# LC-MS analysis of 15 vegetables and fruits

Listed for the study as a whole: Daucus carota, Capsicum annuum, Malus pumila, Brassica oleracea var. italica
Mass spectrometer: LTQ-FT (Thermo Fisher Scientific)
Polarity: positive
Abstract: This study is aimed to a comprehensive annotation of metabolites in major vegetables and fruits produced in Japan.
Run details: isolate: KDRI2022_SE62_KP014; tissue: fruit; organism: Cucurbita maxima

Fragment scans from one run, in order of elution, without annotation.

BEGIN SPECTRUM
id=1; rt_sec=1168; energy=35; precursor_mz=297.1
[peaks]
250.9 | 2
279.1 | 10
281.1 | 100
END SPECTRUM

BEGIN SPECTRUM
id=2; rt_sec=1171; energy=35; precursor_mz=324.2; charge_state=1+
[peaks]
212.1 | 3
268.1 | 100
END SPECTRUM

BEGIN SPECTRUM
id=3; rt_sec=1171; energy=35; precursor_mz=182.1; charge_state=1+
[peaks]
136.0 | 25
164.9 | 100
END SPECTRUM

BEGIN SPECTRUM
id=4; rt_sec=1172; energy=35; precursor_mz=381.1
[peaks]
179.2 | 12
181.9 | 14
200.9 | 100
216.9 | 17
219.0 | 91
233.9 | 20
255.2 | 19
261.0 | 22
275.0 | 20
285.6 | 17
314.0 | 15
319.0 | 15
321.1 | 12
331.4 | 17
335.1 | 21
336.2 | 28
337.2 | 54
339.8 | 21
344.3 | 10
347.0 | 17
362.8 | 73
363.6 | 49
END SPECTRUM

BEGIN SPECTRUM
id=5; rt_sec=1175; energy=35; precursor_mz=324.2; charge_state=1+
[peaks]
212.0 | 3
268.1 | 100
END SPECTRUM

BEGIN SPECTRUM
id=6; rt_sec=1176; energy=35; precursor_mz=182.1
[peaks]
135.9 | 25
164.9 | 100
END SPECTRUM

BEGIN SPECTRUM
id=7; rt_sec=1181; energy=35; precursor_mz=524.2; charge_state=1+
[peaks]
164.9 | 16
182.0 | 100
385.4 | 2
506.0 | 5
END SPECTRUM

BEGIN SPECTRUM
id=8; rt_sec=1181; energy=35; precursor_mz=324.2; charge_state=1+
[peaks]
212.0 | 3
268.1 | 100
END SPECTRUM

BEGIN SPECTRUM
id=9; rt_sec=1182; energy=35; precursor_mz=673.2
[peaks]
284.3 | 83
349.2 | 100
416.3 | 58
492.9 | 74
520.8 | 51
531.9 | 46
537.2 | 25
575.3 | 25
612.6 | 26
655.3 | 62
END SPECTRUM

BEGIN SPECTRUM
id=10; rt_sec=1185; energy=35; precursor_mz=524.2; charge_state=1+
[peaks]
165.0 | 17
182.1 | 100
344.0 | 3
362.2 | 2
425.8 | 2
END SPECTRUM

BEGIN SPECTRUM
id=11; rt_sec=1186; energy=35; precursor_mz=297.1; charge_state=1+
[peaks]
250.9 | 4
279.1 | 6
281.0 | 100
END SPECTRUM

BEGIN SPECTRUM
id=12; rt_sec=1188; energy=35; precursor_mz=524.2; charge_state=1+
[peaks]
164.9 | 9
182.0 | 100
344.1 | 3
361.8 | 4
443.2 | 5
END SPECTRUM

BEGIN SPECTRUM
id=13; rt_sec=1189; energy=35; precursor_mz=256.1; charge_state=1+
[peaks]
123.9 | 100
END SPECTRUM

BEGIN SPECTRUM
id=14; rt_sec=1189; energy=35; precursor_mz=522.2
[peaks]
163.0 | 7
164.8 | 9
181.8 | 59
282.9 | 16
313.3 | 7
325.0 | 79
341.8 | 21
342.8 | 100
343.4 | 5
365.2 | 7
390.8 | 8
431.5 | 8
448.3 | 38
477.3 | 8
481.2 | 15
486.4 | 23
495.0 | 10
499.7 | 25
503.5 | 15
END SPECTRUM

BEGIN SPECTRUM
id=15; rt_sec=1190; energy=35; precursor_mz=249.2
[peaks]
100.9 | 6
114.9 | 41
116.9 | 12
132.8 | 4
172.9 | 100
174.8 | 9
189.1 | 4
193.0 | 4
200.1 | 3
203.0 | 4
205.0 | 9
220.0 | 2
221.1 | 8
231.1 | 18
231.9 | 2
240.1 | 2
END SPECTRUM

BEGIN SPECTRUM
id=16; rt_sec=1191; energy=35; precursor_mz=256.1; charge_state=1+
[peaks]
123.9 | 100
END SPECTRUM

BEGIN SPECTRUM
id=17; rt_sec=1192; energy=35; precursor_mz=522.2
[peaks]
150.1 | 23
162.5 | 10
182.1 | 6
254.9 | 9
324.9 | 100
336.4 | 16
342.7 | 91
343.3 | 14
347.8 | 5
359.7 | 10
392.7 | 5
424.2 | 13
464.2 | 16
475.5 | 17
479.2 | 7
504.5 | 7
END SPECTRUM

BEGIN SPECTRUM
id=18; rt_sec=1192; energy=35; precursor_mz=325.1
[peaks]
212.0 | 3
268.1 | 100
269.1 | 28
288.8 | 5
END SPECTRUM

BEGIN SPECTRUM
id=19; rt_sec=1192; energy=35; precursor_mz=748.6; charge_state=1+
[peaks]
649.7 | 54
730.8 | 100
END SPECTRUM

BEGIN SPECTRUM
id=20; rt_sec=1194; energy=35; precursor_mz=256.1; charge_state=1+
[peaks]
123.9 | 100
END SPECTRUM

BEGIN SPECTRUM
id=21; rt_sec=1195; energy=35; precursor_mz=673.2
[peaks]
462.9 | 44
474.9 | 91
492.4 | 39
493.1 | 16
556.9 | 19
580.9 | 26
625.2 | 100
END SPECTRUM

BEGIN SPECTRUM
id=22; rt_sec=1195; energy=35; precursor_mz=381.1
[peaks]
108.0 | 5
164.9 | 5
186.6 | 3
200.9 | 39
213.1 | 3
219.0 | 51
229.1 | 7
252.9 | 4
254.7 | 7
274.2 | 6
277.0 | 23
281.4 | 4
285.0 | 5
293.1 | 3
305.2 | 4
308.3 | 24
335.1 | 22
335.9 | 12
339.9 | 16
345.3 | 3
352.9 | 16
363.0 | 100
END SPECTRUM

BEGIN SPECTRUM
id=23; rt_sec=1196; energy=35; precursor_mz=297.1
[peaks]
250.9 | 2
279.1 | 7
281.0 | 100
END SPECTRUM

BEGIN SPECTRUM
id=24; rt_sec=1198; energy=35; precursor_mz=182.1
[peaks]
135.9 | 26
164.9 | 100
END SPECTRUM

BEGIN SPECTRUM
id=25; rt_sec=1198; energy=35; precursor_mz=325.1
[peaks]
212.0 | 3
268.1 | 100
269.2 | 27
288.9 | 4
END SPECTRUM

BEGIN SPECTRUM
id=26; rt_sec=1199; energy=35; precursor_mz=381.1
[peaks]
158.8 | 8
171.0 | 9
182.0 | 15
194.7 | 22
199.1 | 9
201.0 | 100
219.1 | 85
226.9 | 14
250.8 | 9
266.2 | 11
269.2 | 8
291.2 | 14
327.5 | 31
335.1 | 32
336.2 | 25
336.9 | 9
345.2 | 15
350.4 | 8
359.8 | 10
362.2 | 29
363.1 | 92
369.2 | 10
END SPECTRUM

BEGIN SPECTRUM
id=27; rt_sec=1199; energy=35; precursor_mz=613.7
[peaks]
182.2 | 6
307.4 | 13
431.1 | 21
432.2 | 13
432.9 | 15
450.9 | 62
484.3 | 100
492.8 | 22
498.0 | 20
523.0 | 55
532.3 | 33
567.9 | 8
595.9 | 24
597.1 | 16
END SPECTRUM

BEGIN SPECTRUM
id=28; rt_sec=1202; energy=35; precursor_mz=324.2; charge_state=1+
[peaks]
212.0 | 4
268.1 | 100
END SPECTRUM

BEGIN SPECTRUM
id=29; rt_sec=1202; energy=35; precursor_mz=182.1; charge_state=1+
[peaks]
136.0 | 25
164.9 | 100
END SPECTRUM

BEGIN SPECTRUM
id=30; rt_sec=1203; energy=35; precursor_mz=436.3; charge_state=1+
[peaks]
390.9 | 100
391.9 | 5
END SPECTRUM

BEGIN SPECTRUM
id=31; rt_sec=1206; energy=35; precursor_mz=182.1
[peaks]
135.9 | 25
164.9 | 100
END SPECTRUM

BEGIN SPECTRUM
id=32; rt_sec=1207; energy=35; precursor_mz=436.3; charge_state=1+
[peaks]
149.0 | 3
279.1 | 4
391.0 | 100
392.1 | 4
END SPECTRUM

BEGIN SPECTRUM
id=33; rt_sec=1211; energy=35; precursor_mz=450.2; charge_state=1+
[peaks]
135.9 | 3
147.0 | 5
164.9 | 15
182.0 | 100
END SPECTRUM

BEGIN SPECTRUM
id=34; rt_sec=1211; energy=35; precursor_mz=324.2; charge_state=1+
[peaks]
212.1 | 3
268.1 | 100
END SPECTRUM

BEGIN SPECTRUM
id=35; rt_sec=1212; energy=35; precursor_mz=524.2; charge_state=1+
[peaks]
164.3 | 3
165.0 | 19
182.0 | 100
344.2 | 2
463.9 | 2
478.2 | 3
END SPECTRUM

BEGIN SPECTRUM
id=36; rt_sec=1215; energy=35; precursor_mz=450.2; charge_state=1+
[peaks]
136.0 | 4
146.8 | 4
165.0 | 14
182.0 | 100
END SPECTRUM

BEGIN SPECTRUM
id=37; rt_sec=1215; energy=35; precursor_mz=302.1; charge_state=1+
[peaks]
121.9 | 34
139.9 | 100
212.0 | 2
284.1 | 7
END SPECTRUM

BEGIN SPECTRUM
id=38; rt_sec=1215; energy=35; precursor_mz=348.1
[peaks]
118.9 | 5
135.9 | 100
END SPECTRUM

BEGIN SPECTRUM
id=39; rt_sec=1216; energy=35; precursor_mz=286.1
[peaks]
106.8 | 18
123.9 | 52
129.1 | 10
144.0 | 6
147.1 | 11
150.1 | 7
156.2 | 21
185.2 | 11
195.8 | 6
197.1 | 7
198.1 | 25
201.0 | 7
212.3 | 8
222.9 | 11
224.2 | 6
225.1 | 19
240.0 | 8
244.2 | 27
250.9 | 11
268.2 | 81
269.1 | 100
277.4 | 12
END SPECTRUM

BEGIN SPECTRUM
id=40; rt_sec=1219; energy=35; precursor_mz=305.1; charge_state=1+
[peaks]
142.9 | 100
END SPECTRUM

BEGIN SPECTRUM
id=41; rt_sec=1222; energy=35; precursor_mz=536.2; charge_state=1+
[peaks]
165.0 | 4
182.0 | 42
344.0 | 100
END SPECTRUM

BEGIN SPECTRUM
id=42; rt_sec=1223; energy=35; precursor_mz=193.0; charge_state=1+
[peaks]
146.8 | 6
174.9 | 100
END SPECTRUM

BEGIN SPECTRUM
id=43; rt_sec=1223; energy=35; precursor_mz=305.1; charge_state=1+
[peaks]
142.9 | 100
END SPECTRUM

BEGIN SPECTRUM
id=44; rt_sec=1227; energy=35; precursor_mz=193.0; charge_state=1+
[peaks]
146.9 | 6
174.8 | 100
END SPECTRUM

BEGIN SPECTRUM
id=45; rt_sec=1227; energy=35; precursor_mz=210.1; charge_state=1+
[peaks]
174.9 | 6
192.8 | 100
END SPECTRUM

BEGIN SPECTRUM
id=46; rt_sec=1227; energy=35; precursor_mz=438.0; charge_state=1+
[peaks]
394.0 | 100
419.9 | 3
END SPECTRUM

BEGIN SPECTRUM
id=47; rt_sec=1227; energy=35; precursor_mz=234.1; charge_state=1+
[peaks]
126.0 | 4
129.9 | 7
130.9 | 4
132.0 | 4
141.8 | 3
145.9 | 13
146.8 | 3
150.9 | 3
156.0 | 5
160.1 | 3
170.9 | 15
174.0 | 5
187.0 | 6
188.1 | 100
192.9 | 11
199.0 | 4
206.0 | 8
215.9 | 80
217.1 | 28
225.1 | 3
228.3 | 7
234.3 | 3
END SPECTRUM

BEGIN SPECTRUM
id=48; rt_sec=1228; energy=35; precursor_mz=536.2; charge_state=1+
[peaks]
165.1 | 3
182.0 | 45
281.1 | 2
344.1 | 100
514.0 | 3
519.3 | 2
END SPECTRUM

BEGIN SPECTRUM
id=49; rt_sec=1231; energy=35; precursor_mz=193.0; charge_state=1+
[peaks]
146.9 | 6
174.8 | 100
END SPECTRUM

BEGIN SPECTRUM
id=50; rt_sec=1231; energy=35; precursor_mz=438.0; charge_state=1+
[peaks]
393.9 | 100
419.9 | 3
END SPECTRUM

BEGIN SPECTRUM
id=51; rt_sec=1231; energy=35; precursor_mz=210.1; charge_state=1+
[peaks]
174.9 | 6
192.9 | 100
END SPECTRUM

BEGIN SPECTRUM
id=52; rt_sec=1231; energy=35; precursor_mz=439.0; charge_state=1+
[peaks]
304.9 | 4
314.9 | 2
333.0 | 9
377.0 | 6
393.9 | 23
394.9 | 17
403.0 | 11
420.9 | 100
END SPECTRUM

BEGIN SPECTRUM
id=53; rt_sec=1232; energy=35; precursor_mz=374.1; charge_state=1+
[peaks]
135.9 | 3
165.0 | 14
181.9 | 100
END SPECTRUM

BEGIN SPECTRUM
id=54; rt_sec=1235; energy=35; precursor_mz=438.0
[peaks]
394.0 | 100
419.9 | 3
END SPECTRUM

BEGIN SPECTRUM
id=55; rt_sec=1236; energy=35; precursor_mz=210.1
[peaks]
174.9 | 6
192.8 | 100
END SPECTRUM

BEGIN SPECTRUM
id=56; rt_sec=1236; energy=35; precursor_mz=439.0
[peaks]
304.9 | 3
314.9 | 3
333.0 | 8
377.0 | 5
393.9 | 10
395.0 | 18
402.9 | 10
420.9 | 100
END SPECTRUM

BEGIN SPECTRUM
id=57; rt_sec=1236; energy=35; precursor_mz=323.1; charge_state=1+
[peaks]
115.9 | 6
161.9 | 100
END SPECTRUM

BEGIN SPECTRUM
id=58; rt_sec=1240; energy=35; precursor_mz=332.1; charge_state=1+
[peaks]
107.9 | 3
136.0 | 2
152.0 | 7
170.0 | 9
314.1 | 100
END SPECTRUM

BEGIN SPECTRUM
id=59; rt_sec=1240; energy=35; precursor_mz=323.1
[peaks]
116.0 | 5
161.9 | 100
END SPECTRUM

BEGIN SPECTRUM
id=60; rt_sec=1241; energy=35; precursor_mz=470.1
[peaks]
226.1 | 3
238.1 | 10
255.9 | 9
274.0 | 63
386.1 | 16
416.2 | 5
434.0 | 13
452.1 | 100
END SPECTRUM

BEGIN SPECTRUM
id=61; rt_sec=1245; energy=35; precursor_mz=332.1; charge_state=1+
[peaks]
108.0 | 3
151.9 | 7
170.0 | 8
314.1 | 100
END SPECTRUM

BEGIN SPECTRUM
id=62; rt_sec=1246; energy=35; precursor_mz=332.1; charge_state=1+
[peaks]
151.9 | 4
153.0 | 4
169.9 | 4
171.0 | 5
315.1 | 100
END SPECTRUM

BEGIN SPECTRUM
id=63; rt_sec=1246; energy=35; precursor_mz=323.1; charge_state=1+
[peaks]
115.9 | 5
129.9 | 4
161.9 | 100
268.2 | 12
277.0 | 3
304.5 | 4
305.2 | 3
END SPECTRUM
